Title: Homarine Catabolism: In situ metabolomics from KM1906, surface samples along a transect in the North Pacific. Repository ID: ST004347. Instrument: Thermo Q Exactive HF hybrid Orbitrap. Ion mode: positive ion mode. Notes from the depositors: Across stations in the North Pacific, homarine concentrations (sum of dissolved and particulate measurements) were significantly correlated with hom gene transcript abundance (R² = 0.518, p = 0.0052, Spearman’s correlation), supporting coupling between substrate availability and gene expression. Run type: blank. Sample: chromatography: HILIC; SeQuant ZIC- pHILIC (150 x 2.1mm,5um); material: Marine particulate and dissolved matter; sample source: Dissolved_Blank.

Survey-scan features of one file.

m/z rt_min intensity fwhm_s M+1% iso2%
425.267 1.22 1.9e4 45 - -
138.091 1.22 1.8e4 36 - -
157.122 1.22 1.6e4 30 - -
537.166 1.22 1.4e4 18 - -
150.027 1.23 2.1e4 10 - -
208.170 1.23 2.1e4 71 - -
121.102 1.23 1.5e4 8 - -
105.045 1.25 4.1e4 34 - -
325.080 1.25 1.9e4 19 - -
334.310 1.25 1.5e4 25 - -
71.050 1.26 2.7e4 13 - -
181.015 1.26 1.9e4 64 - -
126.092 1.26 1.7e4 33 - -
202.144 1.26 1.6e4 14 - -
275.278 1.26 1.5e4 48 - -
148.035 1.28 1.5e4 11 - -
93.070 1.28 1.5e4 24 - -
288.253 1.28 1.4e4 25 - -
138.066 1.30 2.8e4 43 - -
188.128 1.30 1.5e4 25 - -
210.029 1.30 1.5e4 23 - -
230.065 1.30 1.4e4 13 - -
306.181 1.30 1.4e4 8 - -
244.264 1.31 2.7e4 59 - -
70.041 1.31 1.8e4 18 - -
65.027 1.31 1.7e4 8 - -
142.086 1.31 1.6e4 11 - -
84.058 1.34 2.7e4 38 - -
111.067 1.36 2.4e4 32 - -
196.081 1.36 1.8e4 51 - -
256.166 1.38 2.1e4 82 - -
251.223 1.38 1.5e4 27 - -
126.066 1.39 2.3e4 33 - -
209.013 1.39 2.0e4 89 - -
776.233 1.41 2.2e4 6 - -
165.139 1.41 1.8e4 14 - -
335.011 1.42 7.0e4 6 - -
628.195 1.42 5.2e4 6 57 46
318.028 1.42 2.9e4 66 - -
391.073 1.42 2.9e4 5 - -
463.131 1.42 2.3e4 4 - -
437.346 1.42 1.9e4 25 - -
537.167 1.42 1.5e4 7 - -
104.107 1.42 1.4e4 11 - -
554.177 1.44 5.5e4 7 49 37
480.158 1.44 4.7e4 7 34 -
702.214 1.44 3.2e4 6 71 46
273.254 1.44 2.3e4 38 - -
371.101 1.44 2.1e4 9 - -
302.306 1.44 2.0e4 53 - -
150.092 1.44 1.7e4 13 - -
174.185 1.44 1.5e4 11 - -
610.185 1.44 1.5e4 11 - -
223.064 1.46 4.4e4 8 - -
389.112 1.46 4.4e4 7 - -
339.088 1.46 2.8e4 32 - -
297.083 1.46 2.3e4 5 - -
709.516 1.46 2.2e4 19 - -
684.203 1.46 1.8e4 5 - -
383.114 1.46 1.6e4 15 - -
306.181 1.46 1.5e4 5 - -
251.985 1.46 1.5e4 26 - -
240.232 1.46 1.4e4 8 - -
355.368 1.47 2.3e4 53 - -
278.903 1.47 2.2e4 31 - -
406.139 1.47 2.2e4 4 - -
381.384 1.47 2.1e4 23 - -
60.058 1.47 1.7e4 18 - -
97.992 1.47 1.7e4 29 - -
394.353 1.47 1.5e4 4 - -
208.935 1.49 1.8e4 21 - -
307.097 1.49 1.6e4 9 - -
235.081 1.50 2.6e4 80 - -
340.349 1.50 1.4e4 28 - -
473.265 1.52 2.1e4 9 - -
343.154 1.52 1.6e4 52 - -
360.181 1.54 1.9e4 58 - -
382.877 1.54 1.8e4 9 - -
404.207 1.54 1.6e4 5 - -
294.155 1.54 1.5e4 9 - -
177.055 1.55 6.9e4 31 - -
160.153 1.55 1.8e4 5 - -
328.191 1.57 3.1e4 9 - -
187.127 1.57 3.0e4 104 - -
227.103 1.57 2.6e4 5 - -
292.223 1.57 2.4e4 6 - -
356.243 1.57 2.3e4 6 - -
246.149 1.57 1.8e4 8 - -
268.155 1.57 1.8e4 13 - -
283.165 1.57 1.7e4 7 - -
304.176 1.57 1.7e4 13 - -
205.144 1.58 3.8e4 10 - -
185.154 1.58 3.3e4 9 - -
283.133 1.58 2.9e4 8 - -
328.223 1.58 2.7e4 6 - -
246.134 1.58 2.3e4 9 - -
116.053 1.58 2.2e4 16 - -
266.160 1.58 1.9e4 7 - -
340.191 1.58 1.9e4 6 - -
182.118 1.58 1.7e4 28 - -
277.129 1.58 1.5e4 7 - -
171.138 1.60 5.9e4 13 - -
316.189 1.60 4.9e4 9 - -
250.165 1.60 4.3e4 10 - -
228.150 1.60 3.3e4 11 - -
280.176 1.60 3.1e4 10 - -
311.185 1.60 3.0e4 8 - -
233.175 1.60 2.5e4 7 - -
288.181 1.60 2.5e4 11 - -
182.027 1.60 1.5e4 6 - -
416.373 1.60 1.4e4 10 - -
195.138 1.62 7.1e4 17 - -
199.133 1.62 5.6e4 8 - -
217.089 1.62 4.8e4 49 - -
222.170 1.62 4.6e4 11 - -
213.149 1.62 4.4e4 24 - -
272.143 1.62 3.9e4 11 - -
391.961 1.62 2.8e4 10 - -
258.206 1.62 2.6e4 11 - -
284.222 1.62 2.0e4 8 - -
236.149 1.62 1.8e4 5 - -
175.097 1.63 2.7e4 5 - -
157.123 1.65 5.4e4 8 - -
225.149 1.65 4.4e4 18 - -
287.179 1.65 3.3e4 12 - -
237.149 1.65 2.5e4 7 - -
346.223 1.66 7.3e4 9 - -
165.091 1.66 7.0e4 18 - -
221.138 1.66 6.9e4 9 - -
238.165 1.66 6.8e4 9 - -
237.091 1.66 5.6e4 8 - -
266.196 1.66 5.2e4 6 - -
140.011 1.66 4.8e4 12 - -
280.212 1.66 4.5e4 9 - -
105.045 1.66 4.2e4 31 - -
155.047 1.66 3.9e4 7 - -
255.159 1.66 3.7e4 10 - -
209.117 1.66 3.6e4 14 - -
193.123 1.66 3.2e4 18 - -
192.123 1.66 3.0e4 8 - -
353.936 1.66 2.7e4 31 - -
396.916 1.66 2.6e4 91 - -
202.180 1.66 2.6e4 33 - -
135.081 1.66 2.5e4 14 - -
181.086 1.66 2.4e4 7 - -
253.180 1.66 2.3e4 6 - -
167.143 1.66 2.1e4 12 - -
237.185 1.66 2.0e4 11 - -
469.939 1.66 1.9e4 14 - -
177.091 1.66 1.7e4 7 - -
109.065 1.68 7.6e4 12 - -
252.217 1.68 7.5e4 7 - -
123.081 1.68 6.8e4 31 - -
211.133 1.68 5.9e4 19 - -
255.102 1.68 5.5e4 9 - -
300.160 1.68 5.1e4 7 - -
215.164 1.68 3.9e4 15 - -
153.128 1.68 3.6e4 31 - -
335.978 1.68 3.5e4 43 - -
260.222 1.68 3.4e4 9 - -
309.227 1.68 3.3e4 8 - -
235.169 1.68 3.1e4 17 - -
244.155 1.68 3.1e4 23 - -
77.039 1.68 2.9e4 21 - -
261.110 1.68 2.9e4 8 - -
258.170 1.68 2.8e4 15 - -
242.175 1.68 2.7e4 11 - -
277.084 1.68 2.6e4 5 - -
314.233 1.68 2.2e4 13 - -
71.050 1.68 1.9e4 13 - -
300.217 1.69 6.6e4 10 - -
87.045 1.69 6.6e4 18 - -
147.102 1.69 6.4e4 8 - -
177.149 1.69 6.0e4 9 - -
240.181 1.69 5.1e4 13 - -
172.170 1.69 4.5e4 15 - -
197.154 1.69 4.4e4 14 - -
250.051 1.69 4.0e4 13 - -
155.070 1.69 3.9e4 13 - -
227.314 1.69 3.0e4 7 - -
99.045 1.69 2.9e4 22 - -
310.223 1.69 2.7e4 9 - -
302.233 1.69 2.4e4 9 - -
680.482 1.69 2.4e4 14 - -
189.149 1.69 2.1e4 33 - -
168.110 1.69 2.0e4 7 - -
111.081 1.71 7.4e4 20 - -
261.121 1.71 7.1e4 34 - -
174.113 1.71 6.3e4 9 - -
91.042 1.71 4.5e4 26 - -
233.078 1.71 4.2e4 8 - -
221.154 1.71 4.1e4 13 - -
157.086 1.71 3.6e4 9 - -
296.243 1.71 3.6e4 7 - -
207.138 1.71 3.3e4 21 - -
246.207 1.71 3.2e4 8 - -
474.894 1.71 2.8e4 111 - -
120.081 1.71 2.5e4 8 - -
204.123 1.71 2.4e4 18 - -
179.143 1.71 2.2e4 11 - -
